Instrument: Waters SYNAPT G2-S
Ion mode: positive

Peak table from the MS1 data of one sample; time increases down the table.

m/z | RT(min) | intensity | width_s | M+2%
355.148 | 11.98 | 7.4e2 | 28 | -
457.343 | 11.98 | 5.7e2 | 25 | -
229.103 | 11.98 | 5.3e2 | 233 | -
787.568 | 11.98 | 4.3e2 | 53 | -
845.684 | 11.98 | 4.2e2 | 165 | -
329.190 | 11.98 | 4.1e2 | 101 | -
366.132 | 11.98 | 3.7e2 | 23 | -
802.796 | 11.98 | 3.1e2 | 40 | -
373.114 | 12.06 | 1.1e3 | 25 | -
110.071 | 12.06 | 8.3e2 | 173 | -
469.323 | 12.06 | 5.9e2 | 23 | -
761.571 | 12.06 | 5.2e2 | 48 | -
262.179 | 12.06 | 3.4e2 | 44 | -
380.893 | 12.06 | 2.2e2 | 33 | -
485.297 | 12.12 | 6.0e2 | 33 | -
669.953 | 12.12 | 3.9e2 | 16 | -
630.778 | 12.12 | 2.7e2 | 36 | -
127.086 | 12.12 | 2.6e2 | 68 | -
342.861 | 12.12 | 2.2e2 | 41 | -
245.098 | 12.19 | 1.1e3 | 217 | -
111.091 | 12.19 | 9.6e2 | 192 | -
135.002 | 12.19 | 7.9e2 | 92 | -
150.101 | 12.19 | 7.6e2 | 184 | -
244.922 | 12.19 | 5.2e2 | 99 | -
125.107 | 12.25 | 1.3e3 | 230 | -
462.859 | 12.25 | 1.0e3 | 31 | -
277.103 | 12.25 | 4.8e2 | 152 | -
191.127 | 12.25 | 4.0e2 | 140 | -
132.079 | 12.25 | 3.0e2 | 28 | -
786.824 | 12.25 | 2.9e2 | 36 | -
231.118 | 12.33 | 6.6e2 | 61 | -
303.102 | 12.33 | 4.1e2 | 218 | -
270.975 | 12.33 | 4.1e2 | 229 | -
274.096 | 12.33 | 4.0e2 | 36 | -
421.231 | 12.33 | 3.9e2 | 31 | -
175.120 | 12.33 | 2.4e2 | 33 | -
361.242 | 12.33 | 2.4e2 | 56 | -
299.144 | 12.33 | 2.4e2 | 44 | -
361.233 | 12.33 | 2.1e2 | 49 | -
691.492 | 12.33 | 2.1e2 | 28 | -
130.064 | 12.39 | 6.2e2 | 217 | -
382.313 | 12.39 | 5.6e2 | 56 | -
164.106 | 12.39 | 4.1e2 | 101 | -
504.844 | 12.39 | 3.9e2 | 31 | -
817.659 | 12.39 | 3.6e2 | 48 | -
156.079 | 12.39 | 3.4e2 | 59 | -
168.111 | 12.39 | 2.7e2 | 97 | -
141.065 | 12.39 | 2.3e2 | 48 | -
258.277 | 12.45 | 6.7e2 | 245 | -
326.376 | 12.45 | 6.6e2 | 100 | -
259.151 | 12.45 | 4.5e2 | 25 | -
305.154 | 12.45 | 4.2e2 | 31 | -
163.122 | 12.45 | 3.0e2 | 61 | -
214.112 | 12.45 | 2.6e2 | 36 | -
267.097 | 12.45 | 2.5e2 | 33 | -
391.151 | 12.45 | 1.7e2 | 36 | -
179.062 | 12.52 | 1.4e3 | 245 | -
171.098 | 12.52 | 1.3e3 | 242 | -
218.106 | 12.52 | 8.5e2 | 180 | -
421.142 | 12.52 | 5.3e2 | 230 | -
255.118 | 12.52 | 5.2e2 | 64 | -
229.067 | 12.52 | 5.2e2 | 273 | -
478.828 | 12.52 | 5.2e2 | 53 | -
139.097 | 12.52 | 5.1e2 | 168 | -
157.082 | 12.52 | 4.0e2 | 233 | -
155.153 | 12.52 | 3.3e2 | 64 | -
249.046 | 12.52 | 3.2e2 | 44 | -
271.113 | 12.52 | 2.9e2 | 20 | -
126.077 | 12.52 | 2.8e2 | 96 | -
192.111 | 12.52 | 2.8e2 | 81 | -
299.110 | 12.52 | 2.7e2 | 43 | -
176.140 | 12.52 | 2.0e2 | 64 | -
216.127 | 12.58 | 7.6e2 | 120 | -
377.116 | 12.58 | 7.3e2 | 197 | -
333.091 | 12.58 | 6.8e2 | 144 | -
289.066 | 12.58 | 4.6e2 | 148 | -
165.047 | 12.58 | 3.9e2 | 31 | -
134.096 | 12.58 | 3.8e2 | 64 | -
468.802 | 12.58 | 2.7e2 | 64 | -
316.179 | 12.58 | 2.5e2 | 61 | -
464.855 | 12.58 | 2.5e2 | 23 | -
207.123 | 12.58 | 2.2e2 | 33 | -
233.079 | 12.66 | 8.0e2 | 36 | -
165.101 | 12.66 | 4.1e2 | 64 | -
312.255 | 12.66 | 2.9e2 | 49 | -
235.128 | 12.66 | 2.8e2 | 53 | -
124.074 | 12.66 | 2.6e2 | 31 | -
221.162 | 12.66 | 2.4e2 | 68 | -
726.773 | 12.66 | 2.4e2 | 35 | -
257.134 | 12.72 | 1.7e3 | 200 | -
215.087 | 12.72 | 8.1e2 | 64 | -
152.117 | 12.72 | 6.2e2 | 81 | -
236.168 | 12.72 | 5.5e2 | 89 | -
304.297 | 12.72 | 5.0e2 | 71 | -
161.106 | 12.72 | 4.7e2 | 104 | -
103.075 | 12.72 | 4.2e2 | 180 | -
114.091 | 12.72 | 4.2e2 | 230 | -
244.924 | 12.72 | 3.8e2 | 33 | -
104.070 | 12.72 | 2.7e2 | 28 | -
846.688 | 12.72 | 2.6e2 | 84 | -
151.097 | 12.72 | 2.6e2 | 56 | -
637.242 | 12.72 | 2.5e2 | 31 | -
201.072 | 12.80 | 1.3e3 | 237 | -
137.106 | 12.80 | 1.0e3 | 165 | -
354.282 | 12.80 | 7.0e2 | 185 | -
175.131 | 12.80 | 6.3e2 | 60 | -
180.112 | 12.80 | 4.8e2 | 51 | -
280.093 | 12.80 | 4.7e2 | 56 | -
302.076 | 12.80 | 4.3e2 | 153 | -
262.177 | 12.80 | 4.2e2 | 64 | -
359.201 | 12.80 | 4.0e2 | 64 | -
333.148 | 12.80 | 3.9e2 | 60 | -
184.111 | 12.80 | 3.8e2 | 31 | -
277.101 | 12.80 | 3.6e2 | 40 | -
189.050 | 12.80 | 3.4e2 | 177 | -
190.132 | 12.80 | 3.4e2 | 168 | -
182.189 | 12.80 | 3.0e2 | 76 | -
231.082 | 12.80 | 2.6e2 | 36 | -
184.978 | 12.80 | 2.1e2 | 31 | -
122.096 | 12.85 | 1.6e3 | 233 | -
375.210 | 12.85 | 1.4e3 | 144 | -
201.109 | 12.85 | 4.1e2 | 245 | -
143.958 | 12.85 | 3.0e2 | 40 | -
549.188 | 12.85 | 2.7e2 | 36 | -
187.142 | 12.85 | 2.6e2 | 36 | -
377.173 | 12.85 | 1.9e2 | 33 | -
315.175 | 12.91 | 1.2e3 | 129 | -
112.895 | 12.91 | 7.0e2 | 73 | -
289.152 | 12.91 | 6.2e2 | 64 | -
136.086 | 12.91 | 5.6e2 | 225 | -
301.137 | 12.91 | 5.0e2 | 48 | -
178.133 | 12.91 | 4.6e2 | 36 | -
167.079 | 12.91 | 4.2e2 | 153 | -
149.106 | 12.91 | 3.6e2 | 112 | -
179.116 | 12.91 | 3.5e2 | 96 | -
192.136 | 12.91 | 3.5e2 | 31 | -
369.294 | 12.91 | 3.4e2 | 48 | -
180.100 | 12.91 | 1.9e2 | 48 | -
123.091 | 12.99 | 1.5e3 | 229 | -
332.328 | 12.99 | 1.1e3 | 213 | -
226.158 | 12.99 | 4.6e2 | 53 | -
329.227 | 12.99 | 4.6e2 | 140 | -
194.128 | 12.99 | 4.2e2 | 28 | -
165.137 | 12.99 | 3.2e2 | 20 | -
150.090 | 12.99 | 3.1e2 | 36 | -
259.147 | 12.99 | 2.9e2 | 31 | -
720.515 | 12.99 | 2.1e2 | 23 | -
164.082 | 12.99 | 1.9e2 | 41 | -
705.125 | 13.05 | 2.4e3 | 21 | -
311.253 | 13.05 | 9.0e2 | 32 | -
274.167 | 13.05 | 7.0e2 | 56 | -
350.253 | 13.05 | 4.8e2 | 51 | -
153.113 | 13.05 | 3.5e2 | 25 | -
262.111 | 13.05 | 2.9e2 | 25 | -
399.174 | 13.13 | 9.5e2 | 12 | -
107.966 | 13.13 | 5.6e2 | 45 | -
285.128 | 13.13 | 5.1e2 | 60 | -
343.167 | 13.13 | 4.5e2 | 40 | -
134.070 | 13.13 | 4.4e2 | 56 | -
395.887 | 13.13 | 3.3e2 | 23 | -
368.868 | 13.19 | 1.8e3 | 17 | -
248.868 | 13.19 | 1.8e3 | 25 | -
165.112 | 13.19 | 1.7e3 | 20 | -
216.921 | 13.19 | 1.6e3 | 33 | -
100.111 | 13.19 | 1.3e3 | 15 | -
467.199 | 13.19 | 1.3e3 | 17 | -
452.828 | 13.19 | 1.2e3 | 17 | -
234.892 | 13.19 | 9.8e2 | 20 | -
271.186 | 13.19 | 9.4e2 | 168 | -
139.914 | 13.19 | 8.5e2 | 45 | -
123.940 | 13.19 | 8.1e2 | 40 | -
479.847 | 13.19 | 7.0e2 | 21 | -
243.940 | 13.19 | 6.6e2 | 25 | -
370.865 | 13.19 | 6.0e2 | 20 | -
250.866 | 13.19 | 5.5e2 | 17 | -
227.124 | 13.19 | 5.4e2 | 68 | -
766.759 | 13.19 | 5.3e2 | 17 | -
218.918 | 13.19 | 5.2e2 | 20 | -
441.296 | 13.19 | 5.0e2 | 28 | -
152.118 | 13.19 | 4.5e2 | 53 | -
658.786 | 13.19 | 4.3e2 | 20 | -
385.289 | 13.19 | 4.0e2 | 53 | -
536.790 | 13.19 | 3.9e2 | 28 | -
347.132 | 13.19 | 3.6e2 | 33 | -
386.840 | 13.19 | 3.5e2 | 36 | -
430.239 | 13.19 | 3.3e2 | 28 | -
194.116 | 13.27 | 3.2e3 | 15 | -
144.981 | 13.27 | 2.9e3 | 152 | -
105.953 | 13.27 | 2.5e3 | 53 | -
232.894 | 13.27 | 2.0e3 | 53 | -
371.159 | 13.27 | 2.0e3 | 28 | -
213.109 | 13.27 | 1.8e3 | 220 | -
274.870 | 13.27 | 1.7e3 | 12 | -
478.831 | 13.27 | 1.3e3 | 12 | -
190.911 | 13.27 | 1.3e3 | 12 | -
146.979 | 13.27 | 1.3e3 | 61 | -
148.086 | 13.27 | 1.2e3 | 220 | -
463.871 | 13.27 | 1.1e3 | 17 | -
546.817 | 13.27 | 1.0e3 | 12 | -
384.841 | 13.27 | 1.0e3 | 17 | -
